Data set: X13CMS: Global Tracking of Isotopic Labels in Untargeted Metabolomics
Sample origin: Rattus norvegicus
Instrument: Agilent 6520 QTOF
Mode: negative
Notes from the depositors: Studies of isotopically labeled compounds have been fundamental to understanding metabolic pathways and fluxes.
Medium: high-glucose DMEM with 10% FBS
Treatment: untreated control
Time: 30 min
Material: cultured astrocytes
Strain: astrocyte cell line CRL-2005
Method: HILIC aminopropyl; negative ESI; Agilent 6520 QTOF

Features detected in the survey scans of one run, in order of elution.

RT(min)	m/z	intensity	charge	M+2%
6.83	291.037	8.8e3	-	-
6.83	171.011	8.0e3	-	-
6.88	344.120	7.5e3	-	-
6.94	338.069	1.0e4	-	-
6.94	314.163	7.7e3	-	-
6.97	888.556	8.4e3	-	-
6.97	125.044	7.5e3	-	-
6.98	133.990	1.3e4	-	-
7.00	439.224	1.1e4	-	-
7.03	385.138	8.9e3	-	-
7.03	253.142	7.7e3	-	-
7.19	863.550	7.1e3	-	-
7.19	125.046	7.0e3	-	-
7.20	171.137	7.1e3	-	-
7.30	272.068	9.5e3	-	-
7.38	272.065	1.0e4	-	-
7.39	63.993	1.3e4	-	-
7.41	62.988	7.8e3	-	-
7.42	885.539	7.9e3	-	-
7.44	335.106	7.9e3	-	-
7.45	333.090	8.6e3	-	-
7.45	271.225	8.5e3	-	-
7.47	457.307	1.2e4	-	-
7.53	413.176	8.3e3	-	-
7.55	337.073	8.7e3	-	-
7.58	223.049	8.3e3	-	-
7.58	313.229	7.9e3	-	-
7.59	319.174	8.4e3	-	-
7.64	314.161	1.4e4	-	-
7.67	261.179	1.1e4	-	-
7.69	143.105	1.4e4	-	-
7.70	358.189	8.1e3	-	-
7.78	429.170	1.4e4	-	-
7.80	319.171	8.6e3	-	-
7.81	509.185	8.3e3	-	-
7.83	517.182	9.4e3	-	-
7.88	501.211	1.1e4	-	-
7.94	263.027	1.4e4	-	-
8.22	515.170	9.8e3	-	-
8.23	233.091	1.4e4	-	-
8.42	73.025	9.8e3	-	-
8.44	303.109	1.2e4	-	-
8.45	94.038	1.1e4	-	-
8.47	120.040	1.3e4	-	-
8.50	305.115	1.3e4	-	-
8.50	275.106	1.2e4	-	-
8.52	104.035	1.1e4	-	-
8.56	125.046	8.7e3	-	-
8.64	225.062	7.9e3	-	-
8.77	415.235	7.0e3	-	-
8.83	115.040	5.5e3	-	-
8.85	182.072	5.1e3	-	-
8.89	265.996	1.3e4	-	-
8.91	263.998	1.2e4	-	-
8.91	262.994	5.9e3	-	-
8.98	264.052	4.2e3	-	-
9.02	558.215	3.5e3	-	-
9.02	388.111	3.2e3	-	-
9.03	125.024	3.4e3	-	-
9.08	115.074	5.5e3	-	-
9.10	114.028	2.9e3	-	-
9.11	289.087	7.8e3	-	-
9.13	422.184	7.5e3	-	-
9.13	295.158	3.3e3	-	-
9.13	519.175	3.1e3	-	-
9.14	103.004	9.1e3	-	-
9.16	392.170	5.4e3	-	-
9.19	226.073	3.0e3	-	-
9.19	368.115	2.8e3	-	-
9.20	103.054	1.1e4	-	-
9.24	262.073	2.8e3	-	-
9.25	295.162	3.6e3	-	-
9.27	387.134	3.2e3	-	-
9.30	348.143	5.0e3	-	-
9.31	326.141	4.2e3	-	-
9.35	347.146	6.4e3	-	-
9.35	258.074	5.6e3	-	-
9.35	498.285	3.4e3	-	-
9.36	146.081	1.4e4	-	-
9.36	394.139	2.6e3	-	-
9.41	367.113	1.0e4	-	-
9.44	353.150	7.4e3	-	-
9.44	306.094	2.9e3	-	-
9.47	204.063	5.1e3	-	-
9.47	559.196	4.4e3	-	-
9.47	110.975	3.3e3	-	-
9.47	135.046	3.1e3	-	-
9.50	354.126	4.2e3	-	-
9.52	538.189	1.0e4	1	-
9.52	435.139	5.7e3	-	-
9.53	448.144	3.6e3	-	-
9.53	125.023	3.0e3	-	-
9.55	299.101	7.8e3	-	-
9.55	247.088	6.6e3	-	-
9.56	249.081	4.6e3	-	-
9.56	323.106	3.3e3	-	-
9.56	225.065	3.1e3	-	-
9.58	391.132	3.0e3	-	-
9.60	85.028	2.8e3	-	-
9.61	390.158	4.2e3	-	-
9.63	260.058	1.2e4	-	-
9.63	404.154	3.0e3	-	-
9.63	394.139	2.9e3	-	-
9.69	281.077	3.7e3	-	-
9.71	262.077	3.3e3	-	-
9.72	281.146	4.6e3	-	-
9.72	209.068	2.6e3	-	-
9.74	558.214	2.5e3	-	-
9.75	264.054	3.1e3	-	-
9.80	466.158	5.2e3	1	-
9.81	459.144	5.8e3	-	-
9.81	260.987	3.3e3	-	-
9.83	276.088	2.6e3	-	-
9.88	281.082	3.4e3	-	-
9.92	270.063	3.4e3	-	-
9.92	201.100	3.4e3	-	-
9.92	262.089	2.7e3	-	-
9.94	367.128	4.2e3	-	-
9.96	247.090	5.5e3	-	-
9.97	281.086	3.5e3	-	-
10.00	360.120	2.8e3	-	-
10.02	247.086	4.9e3	-	-
10.02	202.116	3.2e3	-	-
10.03	298.145	7.6e3	-	-
10.03	280.083	6.5e3	-	-
10.05	232.058	2.4e3	-	-
10.06	304.154	1.2e4	-	-
10.06	271.085	5.2e3	-	-
10.08	141.980	2.5e3	-	-
10.10	145.030	7.8e3	-	-
10.10	158.033	3.5e3	-	-
10.11	170.997	3.7e3	-	-
10.11	257.108	3.7e3	-	-
10.13	269.144	6.1e3	-	-
10.14	200.080	6.6e3	-	-
10.14	214.082	2.7e3	-	-
10.16	262.100	3.2e3	-	-
10.16	267.076	2.6e3	-	-
10.17	173.018	3.8e3	-	-
10.17	387.125	3.5e3	-	-
10.19	227.092	2.7e3	-	-
10.21	198.073	1.0e4	-	-
10.21	329.117	7.5e3	-	-
10.24	247.083	4.4e3	-	-
10.24	367.142	2.8e3	-	-
10.25	87.019	2.7e3	-	-
10.27	247.162	2.8e3	-	-
10.27	260.996	2.8e3	-	-
10.28	213.079	5.0e3	-	-
10.28	324.134	4.4e3	-	-
10.30	311.147	3.7e3	-	-
10.30	217.033	3.3e3	-	-
10.33	355.063	1.1e4	-	-
10.35	44.999	2.6e3	-	-
10.36	321.117	3.2e3	-	-
10.38	256.133	3.0e3	-	-
10.38	215.137	3.0e3	-	-
10.41	225.069	2.8e3	-	-
10.42	240.082	2.6e3	-	-
10.44	244.090	5.7e3	-	-
10.44	390.156	2.9e3	-	-
10.47	226.074	3.1e3	-	-
10.47	254.034	2.5e3	-	-
10.49	321.107	2.9e3	-	-
10.50	315.148	3.6e3	-	-
10.50	406.157	2.5e3	-	-
10.52	317.166	4.6e3	-	-
10.52	177.040	2.9e3	-	-
10.53	91.053	8.7e3	-	-
10.55	294.085	4.9e3	-	-
10.55	373.145	3.3e3	-	-
10.56	213.076	4.5e3	-	-
10.58	330.111	1.2e4	-	-
10.58	356.106	1.1e4	-	-
10.58	261.068	4.6e3	-	-
10.58	337.122	2.9e3	-	-
10.61	147.050	6.6e3	-	-
10.63	263.066	5.1e3	-	-
10.63	320.080	3.1e3	-	-
10.63	87.014	2.9e3	-	-
10.64	230.046	6.4e3	-	-
10.64	156.999	2.6e3	-	-
10.69	188.035	4.1e3	-	-
10.69	300.095	2.7e3	-	-
10.71	352.146	4.8e3	-	-
10.77	233.149	8.2e3	-	-
10.77	362.121	4.2e3	-	-
10.77	315.139	2.6e3	-	-
10.81	246.079	3.0e3	-	-
10.81	332.144	2.8e3	-	-
10.85	331.117	4.7e3	-	-
10.85	258.980	2.5e3	-	-
10.85	313.120	2.5e3	-	-
10.88	318.108	2.9e3	-	-
10.89	288.101	3.2e3	-	-
10.89	318.112	2.8e3	-	-
10.91	360.114	9.3e3	1	-
10.91	412.141	2.8e3	-	-
10.96	231.082	2.7e3	-	-
10.97	451.134	4.7e3	-	-
